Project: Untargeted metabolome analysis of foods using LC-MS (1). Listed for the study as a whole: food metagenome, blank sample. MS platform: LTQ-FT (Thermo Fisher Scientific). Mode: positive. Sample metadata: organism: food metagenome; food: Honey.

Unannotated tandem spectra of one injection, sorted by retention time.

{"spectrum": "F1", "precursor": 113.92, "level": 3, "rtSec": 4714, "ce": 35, "mzs": [95.9834], "intensities": [999]}

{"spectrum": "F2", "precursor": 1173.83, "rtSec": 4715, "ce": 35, "mzs": [1156.2432, 1155.2528, 1150.2834, 1125.9998, 948.3677, 926.7092, 582.3754], "intensities": [473, 539, 216, 837, 999, 119, 154]}

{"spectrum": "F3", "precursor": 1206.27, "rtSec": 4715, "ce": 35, "mzs": [1187.9434, 1158.3362, 1146.8766, 1061.2378, 1020.5314, 993.3915, 901.1736, 879.5172, 862.7150, 862.0414, 856.8219], "intensities": [962, 752, 127, 122, 475, 999, 452, 107, 287, 251, 169]}

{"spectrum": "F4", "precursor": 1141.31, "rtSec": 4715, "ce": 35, "mzs": [440.0669], "intensities": [999]}

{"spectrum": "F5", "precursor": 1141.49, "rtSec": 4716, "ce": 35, "mzs": [1122.9828, 989.6475, 974.3622, 900.6855, 887.3094, 868.4607, 794.3666, 718.3918, 596.7235], "intensities": [999, 109, 296, 67, 59, 153, 128, 112, 42]}

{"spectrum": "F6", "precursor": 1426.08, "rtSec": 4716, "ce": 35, "mzs": [1001.9933, 840.7852], "intensities": [561, 999]}

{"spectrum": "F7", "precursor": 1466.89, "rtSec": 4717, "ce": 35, "mzs": [1409.0393, 1252.5817, 1235.9911, 1214.7417], "intensities": [837, 395, 578, 999]}

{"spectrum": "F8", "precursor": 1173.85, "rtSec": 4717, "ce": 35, "mzs": [1155.9446, 1155.3418, 1152.1967, 1146.4031, 1142.5045, 1126.9132, 1125.9971, 1101.6589, 1047.2653, 1028.1270, 1022.5665, 1016.7913, 961.0303, 660.3555], "intensities": [109, 999, 248, 133, 327, 209, 222, 156, 134, 245, 115, 504, 247, 123]}

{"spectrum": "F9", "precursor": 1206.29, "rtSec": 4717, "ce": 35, "mzs": [1192.0952, 1188.7959, 1187.8778, 1182.3345, 1159.6399, 1158.8284, 1139.0544, 1101.5762, 1008.1771, 861.3009, 662.2194, 637.2429, 327.7557], "intensities": [110, 61, 999, 302, 43, 304, 135, 208, 198, 84, 97, 61, 46]}

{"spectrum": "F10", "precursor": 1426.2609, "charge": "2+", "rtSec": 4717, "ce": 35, "mzs": [1999.9005, 1997.6492, 1993.6683, 1993.0228, 1990.2966, 1978.9147, 1971.5970, 1958.0482, 1953.2610, 1943.1180, 1941.0642, 1931.4255, 1920.8785, 1860.7206], "intensities": [487, 405, 230, 806, 864, 384, 999, 290, 699, 283, 278, 280, 963, 458]}

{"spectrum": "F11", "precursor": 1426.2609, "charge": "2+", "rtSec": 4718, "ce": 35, "mzs": [1997.5204, 1996.7257, 1992.0316, 1986.7211, 1981.0966, 1979.1461, 1968.7203, 1967.3933, 1963.2064, 1943.2848, 1942.1034, 1927.1193, 1900.3461, 1897.9254], "intensities": [311, 999, 492, 402, 635, 432, 256, 348, 248, 774, 384, 400, 248, 250]}

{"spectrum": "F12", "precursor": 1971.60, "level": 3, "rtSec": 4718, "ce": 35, "mzs": [1968.0225, 1966.8359, 1960.8604, 1957.6089, 1956.4185, 1952.8535, 1947.2146, 1944.3020, 1943.0027, 1938.8867, 1933.9504, 1923.5420, 1919.8655, 1880.5513], "intensities": [231, 252, 159, 153, 176, 999, 120, 454, 180, 259, 123, 266, 136, 291]}

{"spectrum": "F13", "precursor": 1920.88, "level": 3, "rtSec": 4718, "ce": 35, "mzs": [1910.0935, 1903.8088, 1902.9255, 1896.4866, 1886.7390, 1877.9514, 1869.1208, 1855.2734], "intensities": [101, 58, 200, 999, 234, 90, 57, 174]}

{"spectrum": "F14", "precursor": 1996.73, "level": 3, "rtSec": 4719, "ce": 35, "mzs": [1994.9766, 1992.6816, 1990.7327, 1986.4048, 1978.6467, 1976.3066, 1968.2493, 1935.0344, 1933.5945, 1931.4597, 1918.1646, 1910.3643], "intensities": [262, 54, 999, 589, 73, 92, 90, 180, 62, 65, 67, 83]}

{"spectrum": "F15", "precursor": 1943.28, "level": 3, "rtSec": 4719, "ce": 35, "mzs": [1940.7229, 1938.7456, 1931.0701, 1923.7803, 1911.1003, 1909.2803, 1903.9158, 1895.3691, 1893.9714, 1884.0647, 1876.8542, 1871.2292, 1858.5298, 1849.4446], "intensities": [999, 135, 280, 69, 81, 219, 128, 60, 959, 307, 121, 67, 277, 78]}

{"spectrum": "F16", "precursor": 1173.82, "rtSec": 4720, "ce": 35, "mzs": [1161.3076, 1159.1387, 1156.2966, 1155.5145, 1150.0720, 1126.0082, 1041.3147, 1028.1909, 981.1744, 858.5389, 739.8117, 730.5672, 547.3125, 423.0804], "intensities": [69, 62, 130, 808, 252, 999, 135, 209, 226, 95, 175, 151, 57, 84]}

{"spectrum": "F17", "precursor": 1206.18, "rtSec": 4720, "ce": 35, "mzs": [1188.1343, 1132.2542, 1121.5183, 1075.8611, 953.2845, 432.2757], "intensities": [247, 218, 289, 999, 165, 90]}

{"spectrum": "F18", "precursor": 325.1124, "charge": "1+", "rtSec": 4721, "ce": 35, "mzs": [307.2106, 288.8560, 288.0466, 271.1539, 269.2678, 268.1926, 252.8083, 212.1106, 162.8383], "intensities": [197, 654, 73, 152, 564, 999, 57, 45, 114]}

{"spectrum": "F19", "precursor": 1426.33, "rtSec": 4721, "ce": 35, "mzs": [1408.1776, 1234.0796, 1039.6206], "intensities": [367, 999, 619]}

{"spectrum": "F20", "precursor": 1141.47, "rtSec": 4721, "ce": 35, "mzs": [1123.5154, 1122.9048, 1088.1317, 1087.1246, 1065.4349, 1035.8008, 974.7856, 974.1536, 940.2101, 927.7042, 915.5220, 794.9587, 521.1638, 400.2321], "intensities": [129, 999, 300, 198, 178, 179, 130, 258, 151, 84, 171, 148, 85, 79]}

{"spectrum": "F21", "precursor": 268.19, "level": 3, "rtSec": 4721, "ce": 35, "mzs": [252.2513, 212.1252], "intensities": [220, 999]}

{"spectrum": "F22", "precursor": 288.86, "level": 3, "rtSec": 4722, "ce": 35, "mzs": [261.2693, 252.7019, 216.6365, 198.8280], "intensities": [636, 999, 636, 701]}

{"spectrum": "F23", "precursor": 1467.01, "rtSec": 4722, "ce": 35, "mzs": [1402.5768, 1285.4894], "intensities": [142, 999]}

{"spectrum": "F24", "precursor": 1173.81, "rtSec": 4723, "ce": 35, "mzs": [1157.6268, 1156.6631, 1155.5409, 1154.9342, 1151.9880, 1149.7888, 1028.1687, 969.2407, 684.7489], "intensities": [75, 48, 999, 86, 193, 177, 94, 120, 45]}

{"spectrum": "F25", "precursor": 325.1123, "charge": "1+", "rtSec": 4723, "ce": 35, "mzs": [307.1512, 288.9079, 281.3100, 279.2636, 270.9506, 269.2455, 268.1524, 258.9671, 253.0489, 225.1710, 213.0327, 144.8787, 126.8795], "intensities": [174, 999, 41, 41, 198, 884, 804, 46, 63, 41, 48, 86, 53]}

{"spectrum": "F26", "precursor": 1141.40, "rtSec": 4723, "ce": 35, "mzs": [1133.2749, 1131.5706, 1128.3146, 1126.6118, 1123.2693, 1120.2832, 868.5012, 827.3960, 513.5507], "intensities": [53, 125, 98, 90, 999, 62, 221, 157, 45]}

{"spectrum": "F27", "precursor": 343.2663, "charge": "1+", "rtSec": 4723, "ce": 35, "mzs": [325.2454], "intensities": [999]}

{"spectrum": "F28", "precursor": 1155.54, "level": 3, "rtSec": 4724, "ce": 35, "mzs": [981.1945, 615.3923], "intensities": [999, 477]}

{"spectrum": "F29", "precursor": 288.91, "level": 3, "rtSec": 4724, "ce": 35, "mzs": [271.0217, 240.9037, 111.3439], "intensities": [163, 999, 215]}

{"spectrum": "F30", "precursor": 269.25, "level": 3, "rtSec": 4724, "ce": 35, "mzs": [253.0541, 225.2005, 213.0202, 212.0796], "intensities": [143, 44, 999, 557]}

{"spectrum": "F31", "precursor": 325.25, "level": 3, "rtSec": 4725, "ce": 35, "mzs": [307.2593, 288.8602, 269.2468, 247.1920, 243.3280, 211.1070, 197.1009, 187.1756, 170.8783, 168.9345, 151.1708, 137.0737, 129.0412, 123.2059], "intensities": [999, 71, 77, 497, 63, 85, 121, 75, 208, 111, 69, 72, 58, 93]}

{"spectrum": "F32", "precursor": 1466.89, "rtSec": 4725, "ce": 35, "mzs": [1432.2064, 1406.7471, 1115.0090, 945.6921], "intensities": [336, 999, 106, 279]}

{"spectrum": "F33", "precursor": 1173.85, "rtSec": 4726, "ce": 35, "mzs": [1155.5148, 1149.7615, 1126.2849, 1109.8527, 1027.9220, 1022.1501, 1010.7058, 993.1289, 966.1740, 932.4777, 925.6104, 893.5012, 825.8938, 435.2166], "intensities": [999, 752, 421, 86, 59, 290, 92, 107, 126, 134, 77, 199, 120, 63]}

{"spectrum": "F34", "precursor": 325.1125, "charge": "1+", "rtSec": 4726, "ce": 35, "mzs": [307.0758, 288.8863, 271.1038, 269.2557, 268.1468, 258.7256, 253.2142, 162.9294], "intensities": [228, 617, 154, 466, 999, 99, 51, 69]}

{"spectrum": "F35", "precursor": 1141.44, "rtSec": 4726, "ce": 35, "mzs": [1126.3271, 1123.0005, 1104.7063, 1093.8639, 1088.2507, 1024.0645, 1013.8654, 979.1766, 912.1667, 907.1658, 906.4384, 867.8927, 582.2516, 541.1862], "intensities": [327, 999, 197, 925, 332, 283, 823, 283, 331, 464, 545, 143, 203, 347]}

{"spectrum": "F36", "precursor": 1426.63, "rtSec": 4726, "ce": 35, "mzs": [1406.8666, 1405.3781, 1378.8933, 1341.4067, 1231.3135, 1213.1628, 1049.0873], "intensities": [999, 722, 182, 528, 310, 712, 142]}

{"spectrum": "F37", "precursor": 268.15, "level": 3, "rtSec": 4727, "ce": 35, "mzs": [212.1423, 184.0745], "intensities": [999, 44]}

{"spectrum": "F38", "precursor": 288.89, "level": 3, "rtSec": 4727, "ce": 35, "mzs": [161.0355, 155.0300], "intensities": [999, 713]}

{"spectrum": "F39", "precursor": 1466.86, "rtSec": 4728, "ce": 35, "mzs": [1447.5056, 1444.0406, 1438.5210, 1354.4836, 1229.8252, 1065.2682, 946.8080, 521.5861, 480.0846], "intensities": [215, 608, 138, 999, 274, 153, 680, 260, 599]}

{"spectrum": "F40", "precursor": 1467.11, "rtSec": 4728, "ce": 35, "mzs": [1420.9586, 1343.5798, 1297.5500, 1169.9093, 945.9626], "intensities": [355, 999, 967, 820, 677]}

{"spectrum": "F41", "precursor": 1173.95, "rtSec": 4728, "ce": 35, "mzs": [1160.4377, 1156.3762, 1155.5742, 1149.5135, 1148.5289, 1126.4292, 1077.1101, 1028.4417, 942.7351, 928.8043, 916.7930, 735.8329, 626.3633, 450.3959], "intensities": [69, 60, 999, 316, 235, 343, 173, 231, 158, 76, 93, 90, 75, 98]}

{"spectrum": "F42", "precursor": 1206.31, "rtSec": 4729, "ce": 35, "mzs": [1191.4854, 1187.9188, 1184.8628, 1184.2264, 1158.5193, 1124.8547, 1089.1943, 1064.5571, 1008.3293, 678.5225], "intensities": [49, 999, 58, 471, 195, 112, 112, 182, 257, 79]}

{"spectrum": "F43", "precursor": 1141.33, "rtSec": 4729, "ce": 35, "mzs": [1130.4824, 1117.0415, 1102.8403, 912.7839, 777.8771, 598.6188, 440.4081], "intensities": [618, 155, 118, 999, 270, 106, 255]}

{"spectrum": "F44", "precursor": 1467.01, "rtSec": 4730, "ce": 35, "mzs": [1378.4833, 1130.2939], "intensities": [720, 999]}

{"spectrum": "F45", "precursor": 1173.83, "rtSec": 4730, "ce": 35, "mzs": [1155.3790, 1127.7444, 1126.6594, 966.3989, 957.4092, 909.0356, 862.0895, 660.0757, 615.0288, 323.0670], "intensities": [613, 109, 176, 999, 94, 272, 341, 158, 238, 168]}

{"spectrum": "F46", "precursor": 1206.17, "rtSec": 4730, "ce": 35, "mzs": [1091.9609, 1091.0708, 1009.1031, 723.7388, 549.3889], "intensities": [552, 591, 523, 368, 999]}

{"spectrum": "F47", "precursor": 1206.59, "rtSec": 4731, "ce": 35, "mzs": [1187.9253, 1184.5718, 1182.5365, 1159.3964, 1158.6781, 1154.5995, 1146.3120, 1076.4899, 1052.5859, 1047.6469, 1014.1506], "intensities": [999, 53, 95, 55, 310, 65, 84, 61, 47, 67, 59]}

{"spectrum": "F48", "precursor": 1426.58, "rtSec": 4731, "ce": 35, "mzs": [1390.9856, 969.2820], "intensities": [999, 358]}

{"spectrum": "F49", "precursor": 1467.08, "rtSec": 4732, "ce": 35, "mzs": [1437.4315, 1395.9658, 1384.9545, 1267.6774, 1206.7393], "intensities": [528, 700, 330, 522, 999]}

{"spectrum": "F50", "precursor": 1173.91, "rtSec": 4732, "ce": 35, "mzs": [1155.4768, 1122.4642, 1105.4315, 1041.2485, 1022.5054, 999.1400, 942.6583, 936.2782, 869.1407, 864.5925, 843.5885], "intensities": [999, 228, 76, 103, 206, 60, 109, 105, 42, 145, 60]}

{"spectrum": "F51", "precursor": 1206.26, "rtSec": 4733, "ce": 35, "mzs": [1190.2625, 1187.9192, 1184.6375, 1182.3906, 1180.3989, 1175.5989, 1168.5284, 1076.5107, 970.2556, 888.5609, 882.5122, 840.1039, 650.3397, 583.1982], "intensities": [67, 999, 229, 702, 319, 222, 88, 610, 374, 205, 111, 235, 74, 122]}

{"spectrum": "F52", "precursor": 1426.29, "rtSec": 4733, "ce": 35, "mzs": [1384.5615, 1299.4490, 860.9189], "intensities": [999, 459, 774]}

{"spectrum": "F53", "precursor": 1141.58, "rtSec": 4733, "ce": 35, "mzs": [1123.7117, 1123.0044, 1119.6582, 1093.5969, 974.3688, 968.6229, 962.4156, 933.2991, 917.3116, 907.3917, 844.6097, 790.0191, 761.4616, 502.1842], "intensities": [72, 999, 233, 180, 251, 136, 108, 99, 66, 120, 86, 96, 78, 90]}

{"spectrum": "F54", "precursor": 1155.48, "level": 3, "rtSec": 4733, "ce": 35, "mzs": [1046.1128], "intensities": [999]}

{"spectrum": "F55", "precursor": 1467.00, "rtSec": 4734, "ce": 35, "mzs": [1202.4568, 877.7153], "intensities": [346, 999]}

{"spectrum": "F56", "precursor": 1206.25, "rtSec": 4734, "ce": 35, "mzs": [1188.7717, 1188.0503, 1170.9514, 1158.7285, 1102.1246, 1076.3267, 1073.0386, 1067.8416, 1014.1235, 1011.9952, 996.6156, 986.6471, 923.8932, 852.8395], "intensities": [463, 999, 290, 236, 146, 146, 155, 720, 396, 139, 136, 207, 286, 214]}

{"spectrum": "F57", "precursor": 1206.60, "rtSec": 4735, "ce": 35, "mzs": [1188.2441, 1184.3090, 1182.5488, 1158.7788, 1146.4598, 1121.3838, 1076.4082, 1073.1201, 1071.4923, 1070.2294, 1014.2725, 1004.7371, 947.9022, 854.5714], "intensities": [999, 298, 344, 457, 195, 188, 103, 73, 104, 184, 128, 125, 122, 91]}

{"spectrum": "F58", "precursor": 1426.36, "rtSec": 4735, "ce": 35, "mzs": [1381.5725, 1365.3823, 466.2202], "intensities": [186, 999, 380]}

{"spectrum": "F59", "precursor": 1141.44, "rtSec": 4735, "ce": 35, "mzs": [1124.0076, 1123.1348, 1119.5647, 1094.3438, 1088.2339, 1082.4396, 980.8418, 974.4106, 945.9510, 912.1548], "intensities": [75, 999, 295, 110, 112, 171, 140, 443, 408, 409]}

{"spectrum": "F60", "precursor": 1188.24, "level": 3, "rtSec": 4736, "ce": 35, "mzs": [1125.7837, 1061.1428, 1052.5933, 528.9771], "intensities": [166, 202, 999, 574]}

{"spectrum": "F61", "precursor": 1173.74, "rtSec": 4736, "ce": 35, "mzs": [1155.4580, 1141.3694, 1126.0815, 1099.0227, 1047.3616, 1028.6174, 898.4528, 708.3447], "intensities": [999, 117, 164, 70, 147, 166, 128, 52]}

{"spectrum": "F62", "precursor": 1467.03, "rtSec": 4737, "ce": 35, "mzs": [1402.0607, 858.5899], "intensities": [860, 999]}

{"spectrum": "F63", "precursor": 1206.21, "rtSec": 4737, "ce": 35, "mzs": [1184.2710, 1085.3141, 1076.3260, 1063.8112, 1031.5372, 501.2126], "intensities": [999, 84, 305, 516, 106, 422]}

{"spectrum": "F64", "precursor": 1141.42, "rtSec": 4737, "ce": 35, "mzs": [1127.6299, 1123.7322, 1122.9084, 1117.3308, 1093.5190, 1075.9531, 993.2852, 988.7102, 968.2750, 962.5762, 902.7764, 609.4955], "intensities": [124, 60, 999, 92, 148, 388, 367, 47, 144, 222, 249, 53]}

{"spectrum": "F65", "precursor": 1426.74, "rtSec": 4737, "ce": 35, "mzs": [901.5919], "intensities": [999]}

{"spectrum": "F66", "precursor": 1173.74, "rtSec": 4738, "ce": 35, "mzs": [1155.5015, 1151.6147, 1143.1042, 1122.5945, 1108.8553, 1096.7457, 1029.0824, 966.1555, 960.3447, 749.6146, 629.5688, 486.1451, 400.3679], "intensities": [999, 165, 84, 191, 64, 52, 91, 162, 74, 43, 59, 41, 56]}

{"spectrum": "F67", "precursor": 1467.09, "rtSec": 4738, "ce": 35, "mzs": [1449.9424, 1379.7197, 1349.4713], "intensities": [700, 578, 999]}

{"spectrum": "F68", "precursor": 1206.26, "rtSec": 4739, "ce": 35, "mzs": [1188.7910, 1187.8483, 1162.3772, 1159.0537, 1136.8253, 1052.1832, 1033.7991, 1014.3735, 979.5146, 964.6085, 873.3418, 773.4576], "intensities": [44, 999, 227, 53, 41, 45, 122, 74, 73, 172, 45, 64]}

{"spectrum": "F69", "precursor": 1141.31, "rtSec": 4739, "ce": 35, "mzs": [1125.4504, 1123.0232, 1119.0687, 1097.6808, 1093.6191, 969.2207, 912.1925, 906.1606, 850.1685, 450.1816], "intensities": [112, 999, 396, 219, 849, 139, 72, 538, 78, 528]}

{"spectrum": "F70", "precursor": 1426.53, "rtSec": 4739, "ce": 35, "mzs": [1407.9620, 1200.4495, 1197.7291, 925.4883, 856.2712], "intensities": [999, 723, 263, 395, 416]}

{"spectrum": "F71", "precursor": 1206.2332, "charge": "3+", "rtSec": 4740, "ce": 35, "mzs": [1996.4285, 1991.8278, 1989.2736, 1987.0690, 1974.9022, 1962.5292, 1957.4133, 1952.3641, 1948.8644, 1940.9232, 1937.2483, 1918.1799, 1908.1229, 1891.1863], "intensities": [999, 546, 680, 65, 469, 51, 62, 56, 73, 78, 63, 48, 49, 114]}

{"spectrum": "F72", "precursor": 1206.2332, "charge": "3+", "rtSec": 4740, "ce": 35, "mzs": [1999.6869, 1997.9437, 1995.4396, 1990.6487, 1985.7927, 1980.1223, 1975.7762, 1973.7067, 1971.7457, 1960.8065, 1955.2581, 1950.4723, 1924.0065, 1907.1179], "intensities": [461, 233, 711, 559, 628, 347, 999, 214, 288, 260, 283, 599, 290, 248]}

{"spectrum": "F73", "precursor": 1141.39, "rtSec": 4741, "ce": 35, "mzs": [1122.9810, 1119.4734, 1017.0906, 1009.6907, 900.7942, 731.3074], "intensities": [999, 101, 70, 58, 114, 54]}

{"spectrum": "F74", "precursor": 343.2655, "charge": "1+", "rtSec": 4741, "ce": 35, "mzs": [325.2602, 307.2957], "intensities": [999, 43]}

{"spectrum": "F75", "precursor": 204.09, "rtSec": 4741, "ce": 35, "mzs": [185.9958, 167.9164, 156.0452, 150.0358, 143.9283, 138.0196, 127.0004, 126.0349, 113.9160, 95.9060], "intensities": [328, 999, 190, 93, 169, 349, 46, 245, 788, 176]}

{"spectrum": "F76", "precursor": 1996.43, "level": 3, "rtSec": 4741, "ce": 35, "mzs": [1993.1963, 1990.5486, 1989.2532, 1987.5608, 1986.1006, 1984.8210, 1978.4983, 1977.7942, 1971.3503, 1964.3320, 1954.9202, 1938.4868, 1934.0410, 1926.6038], "intensities": [492, 173, 303, 999, 457, 263, 284, 152, 202, 173, 652, 182, 233, 191]}

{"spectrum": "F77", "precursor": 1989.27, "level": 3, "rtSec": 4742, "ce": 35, "mzs": [1986.0803, 1984.9568, 1981.3936, 1980.4109, 1976.0203, 1974.0217, 1958.9744, 1957.7224, 1943.6838, 1939.1323, 1905.7000, 1895.8674, 1852.7720, 1747.3025], "intensities": [246, 727, 999, 739, 252, 291, 351, 380, 475, 202, 325, 261, 504, 773]}

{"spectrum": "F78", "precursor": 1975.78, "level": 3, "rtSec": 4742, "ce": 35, "mzs": [1970.3918, 1968.7849, 1966.3247, 1965.6379, 1959.4377, 1957.6331, 1946.8113, 1939.1025, 1934.6990, 1921.5061, 1919.1746, 1913.3435, 1909.9971, 1899.7520], "intensities": [57, 233, 999, 277, 109, 165, 161, 290, 52, 411, 155, 84, 730, 82]}

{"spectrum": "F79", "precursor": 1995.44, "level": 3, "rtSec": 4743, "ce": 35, "mzs": [1993.4207, 1992.0520, 1988.8020, 1980.7336, 1972.2869, 1965.6025, 1956.9099, 1937.2913, 1932.2815, 1930.0554, 1919.0447, 1913.8938, 1910.4644, 1775.9556], "intensities": [448, 825, 650, 388, 616, 999, 819, 490, 400, 357, 743, 827, 373, 648]}

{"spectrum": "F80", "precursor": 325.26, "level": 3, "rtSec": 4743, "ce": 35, "mzs": [307.3344, 289.2801, 247.2357, 211.1448, 209.1164, 191.3253, 181.2050, 176.9380, 173.3647, 169.0390, 160.8703, 150.9430, 135.1723, 128.9222], "intensities": [999, 153, 806, 111, 202, 86, 108, 105, 176, 223, 90, 97, 112, 100]}

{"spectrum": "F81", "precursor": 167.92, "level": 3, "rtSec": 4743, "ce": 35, "mzs": [150.0243, 138.0213, 126.8600, 126.0316, 121.8400, 110.0513], "intensities": [999, 258, 363, 695, 157, 511]}

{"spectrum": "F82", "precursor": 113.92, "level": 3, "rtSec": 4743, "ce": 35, "mzs": [95.8076], "intensities": [999]}

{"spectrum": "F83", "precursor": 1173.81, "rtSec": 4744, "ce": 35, "mzs": [1155.3777, 1152.1056, 1132.5815, 1127.5818, 1085.6189, 1059.7756, 1022.5551, 1014.2618, 910.6826, 783.0895], "intensities": [999, 279, 63, 45, 43, 72, 89, 92, 49, 88]}

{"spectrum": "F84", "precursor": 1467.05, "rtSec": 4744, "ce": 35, "mzs": [1395.9130, 1293.8076, 1162.0320], "intensities": [999, 638, 708]}

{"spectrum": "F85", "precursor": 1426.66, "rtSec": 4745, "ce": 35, "mzs": [1408.7947, 1076.7441, 1016.9551, 923.6653], "intensities": [896, 277, 999, 271]}

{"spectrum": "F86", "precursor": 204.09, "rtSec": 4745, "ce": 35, "mzs": [185.9999, 167.9301, 156.0023, 150.0189, 143.9851, 137.9586, 125.9389, 113.8961, 95.9468], "intensities": [334, 999, 179, 95, 171, 274, 184, 626, 163]}

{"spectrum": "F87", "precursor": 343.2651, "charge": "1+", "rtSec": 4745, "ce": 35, "mzs": [325.3643], "intensities": [999]}

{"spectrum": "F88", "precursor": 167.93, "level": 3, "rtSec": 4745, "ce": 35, "mzs": [149.9965, 138.0400, 126.9545, 126.0300, 121.8876, 109.9845, 86.6276], "intensities": [554, 69, 166, 999, 116, 307, 61]}

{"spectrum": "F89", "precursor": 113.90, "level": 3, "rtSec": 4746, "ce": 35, "mzs": [95.8978], "intensities": [999]}

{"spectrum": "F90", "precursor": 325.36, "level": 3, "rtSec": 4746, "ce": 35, "mzs": [307.2378, 289.3749, 247.2652, 225.2227, 223.0774, 211.1698, 195.1023, 179.0507, 170.9802, 169.0470, 165.1828, 155.1610, 151.1523, 122.9930], "intensities": [999, 104, 308, 184, 107, 56, 104, 78, 49, 59, 57, 70, 71, 55]}

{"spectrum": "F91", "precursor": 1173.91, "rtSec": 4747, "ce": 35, "mzs": [1157.3649, 1155.3743, 1150.0933, 1125.8455, 1098.8204, 1046.4908, 1022.6389, 1010.5568, 992.2596, 948.7163, 942.1642, 915.0660, 894.6545, 785.4012], "intensities": [68, 999, 101, 205, 55, 147, 84, 303, 112, 49, 122, 79, 79, 95]}
